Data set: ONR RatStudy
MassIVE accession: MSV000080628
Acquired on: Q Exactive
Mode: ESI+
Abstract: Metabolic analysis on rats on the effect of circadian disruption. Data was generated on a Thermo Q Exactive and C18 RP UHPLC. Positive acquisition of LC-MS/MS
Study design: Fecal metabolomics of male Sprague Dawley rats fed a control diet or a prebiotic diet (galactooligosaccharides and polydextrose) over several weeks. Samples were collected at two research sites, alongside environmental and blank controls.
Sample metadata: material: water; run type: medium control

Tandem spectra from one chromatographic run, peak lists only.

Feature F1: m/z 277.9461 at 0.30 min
57.071;26.4 80.948;19.7 84.960;49.9 90.977;5.3 149.024;100.0 162.920;4.7 180.932;11.3 190.916;5.7 208.926;11.3 212.947;19.5 214.917;10.7 218.911;14.5 222.900;11.0 230.957;18.6 232.928;27.2 235.170;28.1 236.921;50.7 237.908;13.2 240.910;24.6 250.940;17.7 254.932;24.8 255.917;4.5

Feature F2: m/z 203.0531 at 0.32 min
56.965;4.5 84.960;100.0 88.953;19.6 97.991;4.4 101.950;14.3 102.092;10.7 102.970;14.1 114.956;9.1 117.980;11.7 119.960;4.7 120.981;5.0 125.986;9.3 126.955;5.2 128.951;4.5 133.975;10.4 143.997;41.5 160.987;13.4 161.096;15.1 161.969;11.7 162.007;62.2 189.001;12.5 203.053;18.2

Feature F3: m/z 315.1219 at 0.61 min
84.960;2.1 105.034;12.1 149.060;100.0 150.064;10.3 232.928;6.0 268.911;3.1

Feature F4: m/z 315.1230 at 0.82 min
105.034;13.6 149.060;100.0 150.063;10.9 232.927;2.4

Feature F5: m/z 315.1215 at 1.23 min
84.960;2.6 105.033;14.8 149.060;100.0 150.063;12.6 232.927;5.0 268.911;2.5

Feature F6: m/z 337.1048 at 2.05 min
75.030;7.0 106.991;5.9 190.032;5.9 211.820;6.4 232.929;9.0 250.938;7.7 314.873;7.0 325.923;7.0 337.106;100.0

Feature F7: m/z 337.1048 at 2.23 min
187.008;4.9 232.929;25.0 250.939;6.4 275.160;6.1 337.105;100.0

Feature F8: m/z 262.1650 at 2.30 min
57.071;21.3 75.913;4.6 84.960;4.7 90.977;100.0 174.991;4.1 220.935;5.9 237.908;22.2 238.949;6.0

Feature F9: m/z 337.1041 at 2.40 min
205.017;5.4 212.189;5.6 214.918;8.0 232.928;27.7 249.888;6.1 337.104;100.0

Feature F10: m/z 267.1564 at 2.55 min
57.071;2.9 193.914;3.1 202.896;4.7 220.906;14.9 264.232;3.6 267.156;100.0

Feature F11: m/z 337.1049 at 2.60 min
82.886;5.8 89.060;8.2 90.977;6.6 149.071;24.6 232.928;9.7 337.104;100.0

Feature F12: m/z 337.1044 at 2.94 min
62.067;3.8 90.976;5.2 103.131;4.4 210.185;8.7 232.928;23.4 250.937;7.4 337.104;100.0

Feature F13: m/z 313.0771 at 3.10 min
68.050;4.1 92.050;25.3 93.053;11.1 108.044;48.5 109.048;20.4 127.050;3.4 154.062;4.1 155.069;6.7 156.012;52.8 156.077;100.0 157.015;44.1 157.081;48.2 158.007;40.3 158.082;5.3 218.023;7.7 219.026;8.6 220.018;6.9 231.083;3.5 245.103;12.3 246.107;25.2 247.109;2.9 313.078;77.8

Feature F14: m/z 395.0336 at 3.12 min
57.893;3.2 103.853;4.3 115.015;4.5 150.978;4.3 247.845;4.4 352.014;4.9 355.047;42.1 367.039;79.2 368.042;7.8 385.048;100.0 386.055;15.6

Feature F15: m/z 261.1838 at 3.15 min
50.058;2.3 57.070;25.6 58.942;2.3 62.982;3.3 68.078;2.7 71.086;2.5 90.977;100.0 111.057;3.4 136.932;4.0 140.816;3.0 154.942;6.0 167.860;2.9 172.952;13.4 195.970;4.1 205.122;5.8 220.934;3.8 237.909;6.0 261.185;86.2

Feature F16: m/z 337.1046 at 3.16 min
149.072;7.5 214.917;10.6 232.928;26.0 250.939;6.7 296.250;5.2 337.104;100.0

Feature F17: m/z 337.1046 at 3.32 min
60.999;3.7 76.893;4.0 87.867;3.9 87.945;3.6 117.860;3.9 149.072;7.5 163.806;4.3 232.928;24.5 250.938;9.5 272.180;4.7 290.133;4.9 328.119;4.8 337.105;100.0

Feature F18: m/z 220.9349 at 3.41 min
57.070;2.7 58.066;6.7 84.960;2.2 87.044;2.6 90.977;100.0 109.102;2.2 119.049;10.8 139.964;3.7 157.974;3.0 174.985;2.7 178.123;6.8 193.159;2.7 198.001;2.6 198.978;2.5

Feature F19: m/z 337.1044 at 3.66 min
56.079;4.9 56.907;4.2 65.063;4.4 94.872;4.6 149.071;6.0 232.929;46.1 250.939;11.2 337.105;100.0

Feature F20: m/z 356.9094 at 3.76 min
64.013;4.0 80.948;5.0 90.977;100.0 161.096;17.2 177.091;4.7 214.203;4.9 220.935;80.0 245.959;4.6 249.185;10.2 250.187;5.1 288.920;31.1 318.378;6.0

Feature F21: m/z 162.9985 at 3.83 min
57.070;2.6 73.029;2.4 80.945;15.8 82.014;7.4 84.960;15.1 89.060;2.9 98.956;2.9 100.024;40.8 102.970;2.2 105.034;32.7 107.049;29.0 116.966;24.0 118.035;13.8 121.016;6.3 135.081;19.8 138.986;7.3 139.027;8.2 139.982;100.0 140.030;16.5 140.983;8.7 145.065;3.1

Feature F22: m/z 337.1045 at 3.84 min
78.024;4.1 80.048;4.5 90.977;5.2 175.115;5.7 232.928;39.8 250.938;24.4 266.248;4.7 298.058;4.9 337.104;100.0

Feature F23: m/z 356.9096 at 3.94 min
54.011;3.0 80.948;7.9 90.977;100.0 96.040;3.5 158.978;3.6 219.035;4.1 220.935;64.2 246.079;5.3 249.186;23.2 288.921;27.6 296.366;4.0 323.334;4.1

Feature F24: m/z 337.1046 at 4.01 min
80.948;6.1 101.060;23.7 104.940;3.6 155.032;6.2 207.190;4.8 214.918;5.1 232.928;26.7 250.939;10.9 311.064;5.6 337.104;100.0

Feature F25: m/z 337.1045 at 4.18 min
80.948;11.0 84.960;5.4 90.977;5.5 149.071;5.9 214.918;5.5 232.929;51.9 250.939;10.3 296.152;6.3 337.105;100.0

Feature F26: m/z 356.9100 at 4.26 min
64.930;3.1 80.948;4.6 90.977;100.0 164.994;4.3 220.935;69.1 249.187;8.6 288.921;33.3

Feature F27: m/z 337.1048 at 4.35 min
50.012;4.7 77.107;5.1 80.948;12.2 90.977;6.4 138.080;5.6 149.072;9.2 232.928;44.2 233.247;5.8 250.939;11.5 337.105;100.0

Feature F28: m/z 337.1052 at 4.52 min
58.028;4.4 68.009;4.6 75.965;5.5 78.027;3.9 80.948;19.2 90.977;8.1 149.071;9.1 232.928;42.7 250.939;23.4 296.152;6.7 337.104;100.0

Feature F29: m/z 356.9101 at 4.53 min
56.923;2.3 63.036;2.5 70.041;2.9 80.948;5.0 90.977;100.0 111.868;2.6 161.097;5.5 180.028;3.1 220.935;60.5 249.185;6.7 264.106;2.9 288.922;24.0

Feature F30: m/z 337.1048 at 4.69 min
80.948;21.8 90.977;5.9 109.895;6.4 136.053;26.1 138.049;8.0 143.100;5.8 149.072;8.7 232.928;36.3 236.861;5.5 250.939;7.3 296.149;8.0 337.104;100.0

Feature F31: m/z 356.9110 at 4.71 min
61.922;2.4 80.948;4.1 82.945;3.0 90.977;100.0 143.928;2.6 151.111;2.8 161.096;4.1 220.935;56.1 249.186;5.8 288.922;25.5

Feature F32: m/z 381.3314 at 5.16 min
90.977;6.3 129.048;9.5 145.043;10.4 251.119;5.9 263.984;4.1 363.318;5.2 381.330;100.0
